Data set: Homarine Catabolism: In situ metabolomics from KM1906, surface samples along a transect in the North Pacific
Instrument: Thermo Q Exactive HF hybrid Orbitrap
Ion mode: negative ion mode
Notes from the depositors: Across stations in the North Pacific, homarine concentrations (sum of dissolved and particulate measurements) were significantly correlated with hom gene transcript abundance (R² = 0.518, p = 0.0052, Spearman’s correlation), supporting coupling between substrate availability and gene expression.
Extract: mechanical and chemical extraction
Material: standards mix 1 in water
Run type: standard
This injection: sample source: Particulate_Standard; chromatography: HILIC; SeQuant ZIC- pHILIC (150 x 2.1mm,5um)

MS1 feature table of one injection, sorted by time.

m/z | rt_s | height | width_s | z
158.016 | 460 | 6.2e4 | 9 | -
203.092 | 460 | 5.4e4 | 16 | -
97.039 | 460 | 5.1e4 | 6 | -
161.045 | 462 | 6.0e4 | 25 | -
61.001 | 463 | 2.2e5 | 12 | -
144.975 | 463 | 5.9e4 | 13 | -
143.070 | 463 | 5.6e4 | 7 | -
227.079 | 464 | 9.9e4 | 57 | -
129.055 | 465 | 6.7e4 | 17 | -
138.019 | 466 | 1.3e5 | 127 | -
134.972 | 466 | 1.3e5 | 23 | -
293.891 | 466 | 8.7e4 | 41 | -
314.930 | 466 | 6.9e4 | 20 | -
212.235 | 467 | 1.1e5 | 31 | -
215.082 | 467 | 6.8e4 | 8 | -
171.102 | 467 | 6.0e4 | 32 | -
294.888 | 468 | 7.0e4 | 26 | -
212.240 | 468 | 7.0e4 | 9 | -
350.860 | 468 | 5.7e4 | 6 | -
292.892 | 469 | 3.6e5 | 48 | -
211.912 | 469 | 1.2e5 | 49 | -
215.009 | 469 | 6.0e4 | 17 | -
63.961 | 469 | 4.6e4 | 10 | -
61.017 | 470 | 2.2e5 | 6 | -
127.075 | 471 | 6.4e4 | 13 | -
474.286 | 471 | 5.2e4 | 12 | -
273.883 | 472 | 5.4e4 | 36 | -
312.899 | 473 | 8.9e4 | 13 | -
199.007 | 474 | 1.2e5 | 75 | -
91.021 | 474 | 3.2e5 | 186 | -
156.943 | 474 | 1.6e5 | 59 | -
221.154 | 474 | 5.0e4 | 21 | -
300.904 | 474 | 5.0e4 | 18 | -
81.045 | 475 | 1.0e5 | 6 | -
216.921 | 475 | 8.5e4 | 11 | -
147.067 | 475 | 7.0e4 | 11 | -
391.908 | 475 | 6.1e4 | 20 | -
236.953 | 475 | 5.7e4 | 7 | -
138.066 | 475 | 4.9e4 | 9 | -
215.082 | 475 | 4.9e4 | 6 | -
94.029 | 475 | 4.5e4 | 6 | -
136.039 | 476 | 2.6e5 | 17 | -
80.011 | 476 | 1.0e5 | 55 | -
103.998 | 476 | 5.7e4 | 24 | -
99.044 | 476 | 5.1e4 | 13 | -
257.925 | 476 | 4.9e4 | 7 | -
157.086 | 477 | 7.6e4 | 6 | -
74.990 | 477 | 4.6e4 | 6 | -
156.954 | 478 | 7.7e4 | 44 | -
206.163 | 478 | 7.4e4 | 22 | -
63.961 | 478 | 6.2e4 | 8 | -
269.249 | 479 | 7.1e4 | 11 | -
72.008 | 479 | 6.0e4 | 14 | -
145.051 | 480 | 1.8e5 | 5 | -
65.013 | 480 | 1.8e5 | 6 | -
68.013 | 480 | 1.6e5 | 7 | -
212.134 | 480 | 1.0e5 | 12 | -
114.019 | 480 | 7.9e4 | 21 | -
124.051 | 480 | 7.6e4 | 4 | -
154.050 | 480 | 7.5e4 | 13 | -
187.061 | 481 | 8.2e4 | 43 | -
135.035 | 481 | 6.5e4 | 90 | -
112.984 | 481 | 6.0e4 | 22 | -
99.019 | 481 | 4.5e4 | 5 | -
212.131 | 482 | 1.1e5 | 12 | -
314.930 | 482 | 4.5e4 | 10 | -
88.987 | 483 | 6.2e4 | 14 | -
185.154 | 483 | 5.9e4 | 15 | -
198.954 | 483 | 5.5e4 | 13 | -
166.956 | 483 | 4.9e4 | 29 | -
203.092 | 483 | 4.7e4 | 11 | -
227.082 | 484 | 9.9e4 | 18 | -
350.860 | 484 | 6.9e4 | 25 | -
162.959 | 485 | 1.3e5 | 44 | -
143.070 | 485 | 6.4e4 | 22 | -
201.076 | 485 | 5.0e4 | 5 | -
155.946 | 485 | 2.7e5 | 55 | -
188.939 | 485 | 1.2e5 | 17 | -
134.972 | 485 | 1.1e5 | 26 | -
300.979 | 485 | 9.0e4 | 17 | -
560.875 | 485 | 6.7e4 | 24 | -
123.976 | 486 | 4.8e4 | 10 | -
194.939 | 487 | 3.1e5 | 49 | -
297.153 | 487 | 5.6e4 | 15 | -
234.932 | 488 | 1.1e5 | 19 | -
174.961 | 489 | 1.2e5 | 62 | -
358.881 | 489 | 8.4e4 | 41 | -
132.056 | 490 | 3.3e5 | 12 | -
78.966 | 490 | 1.6e5 | 12 | -
130.040 | 490 | 1.6e5 | 10 | -
107.043 | 490 | 1.5e5 | 6 | -
118.040 | 490 | 1.5e5 | 6 | -
133.051 | 490 | 1.3e5 | 5 | -
159.066 | 490 | 1.3e5 | 5 | -
131.035 | 490 | 1.1e5 | 8 | -
95.024 | 490 | 1.1e5 | 10 | -
157.051 | 490 | 1.0e5 | 25 | -
290.037 | 490 | 8.6e4 | 12 | -
107.024 | 490 | 8.3e4 | 9 | -
124.051 | 490 | 7.9e4 | 6 | -
216.921 | 490 | 7.2e4 | 9 | -
391.908 | 490 | 6.0e4 | 12 | -
236.953 | 490 | 5.1e4 | 8 | -
121.040 | 490 | 4.7e4 | 9 | -
61.017 | 491 | 7.4e4 | 7 | -
61.001 | 492 | 1.5e5 | 7 | -
105.935 | 492 | 7.7e4 | 41 | -
111.055 | 492 | 6.3e4 | 10 | -
227.057 | 492 | 5.4e4 | 7 | -
88.987 | 492 | 4.4e4 | 4 | -
157.086 | 493 | 5.8e4 | 17 | -
118.926 | 493 | 5.1e4 | 9 | -
82.960 | 493 | 4.4e4 | 10 | -
117.074 | 494 | 8.1e4 | 17 | -
81.045 | 495 | 1.3e5 | 15 | -
370.869 | 495 | 1.2e5 | 44 | -
314.931 | 495 | 6.1e4 | 9 | -
212.131 | 495 | 1.2e5 | 17 | -
298.914 | 495 | 9.0e4 | 51 | -
300.904 | 495 | 5.8e4 | 18 | -
283.630 | 495 | 5.3e4 | 28 | -
228.931 | 496 | 1.0e5 | 25 | -
93.017 | 496 | 6.0e4 | 16 | -
99.925 | 496 | 6.0e4 | 22 | -
206.046 | 497 | 6.5e4 | 12 | -
238.127 | 497 | 4.3e4 | 5 | -
112.998 | 498 | 6.0e4 | 9 | -
137.986 | 498 | 5.4e4 | 10 | -
157.011 | 499 | 9.9e4 | 17 | -
144.974 | 499 | 6.9e4 | 21 | -
414.876 | 499 | 5.5e4 | 38 | -
273.883 | 499 | 5.4e4 | 11 | -
215.081 | 501 | 5.2e4 | 8 | -
61.027 | 501 | 4.4e4 | 9 | -
227.079 | 502 | 8.3e4 | 24 | -
269.249 | 502 | 6.4e4 | 6 | -
61.017 | 503 | 2.3e5 | 7 | -
165.040 | 503 | 5.2e4 | 19 | -
268.901 | 504 | 9.8e4 | 25 | -
136.051 | 504 | 8.1e4 | 10 | -
125.035 | 504 | 4.9e4 | 6 | -
364.889 | 505 | 2.5e5 | 26 | -
96.968 | 505 | 1.3e5 | 5 | -
212.928 | 505 | 8.5e4 | 13 | -
107.043 | 506 | 1.1e5 | 14 | -
107.024 | 506 | 1.1e5 | 11 | -
122.035 | 506 | 8.2e4 | 14 | -
137.035 | 506 | 5.6e4 | 7 | -
287.911 | 506 | 2.2e5 | 18 | -
96.969 | 506 | 2.0e5 | 16 | -
168.835 | 506 | 1.0e5 | 14 | -
125.899 | 506 | 8.8e4 | 52 | -
134.864 | 507 | 6.5e4 | 9 | -
82.040 | 508 | 2.2e5 | 4 | -
366.886 | 508 | 1.2e5 | 20 | -
114.019 | 508 | 9.6e4 | 56 | -
130.040 | 508 | 8.5e4 | 7 | -
138.066 | 508 | 8.2e4 | 8 | -
74.961 | 508 | 6.7e4 | 8 | -
161.045 | 508 | 6.0e4 | 11 | -
100.039 | 508 | 5.8e4 | 27 | -
170.832 | 509 | 1.4e5 | 16 | -
132.867 | 509 | 1.1e5 | 14 | -
94.924 | 509 | 9.9e4 | 15 | -
289.908 | 509 | 9.6e4 | 26 | -
270.898 | 509 | 7.7e4 | 17 | -
188.092 | 509 | 7.1e4 | 28 | -
99.019 | 509 | 5.5e4 | 18 | -
297.153 | 509 | 4.9e4 | 12 | -
272.883 | 510 | 2.5e5 | 212 | -
169.833 | 510 | 1.1e5 | 7 | -
172.830 | 510 | 1.1e5 | 8 | -
93.044 | 510 | 1.0e5 | 37 | -
167.836 | 510 | 9.9e4 | 8 | -
203.092 | 510 | 7.3e4 | 16 | -
209.934 | 511 | 3.6e5 | 18 | -
78.966 | 511 | 2.0e5 | 101 | -
211.931 | 511 | 1.4e5 | 19 | -
92.927 | 511 | 1.3e5 | 12 | -
373.055 | 511 | 8.9e4 | 13 | -
337.078 | 511 | 8.8e4 | 25 | -
312.909 | 511 | 6.9e4 | 10 | -
136.891 | 512 | 1.2e5 | 15 | -
212.134 | 512 | 1.2e5 | 9 | -
351.073 | 512 | 5.4e4 | 9 | -
587.235 | 513 | 7.8e4 | 16 | -
127.896 | 513 | 5.0e4 | 7 | -
215.092 | 513 | 4.9e4 | 13 | -
129.018 | 513 | 4.9e4 | 13 | -
146.053 | 514 | 1.1e5 | 19 | -
98.966 | 514 | 8.0e4 | 19 | -
99.925 | 514 | 6.2e4 | 21 | -
316.100 | 515 | 9.3e4 | 16 | -
467.079 | 515 | 9.2e4 | 16 | -
215.009 | 515 | 7.7e4 | 5 | -
101.023 | 516 | 9.1e4 | 128 | -
212.235 | 516 | 8.1e4 | 6 | -
110.035 | 516 | 7.7e4 | 10 | -
283.630 | 516 | 6.5e4 | 44 | -
609.217 | 516 | 6.0e4 | 10 | -
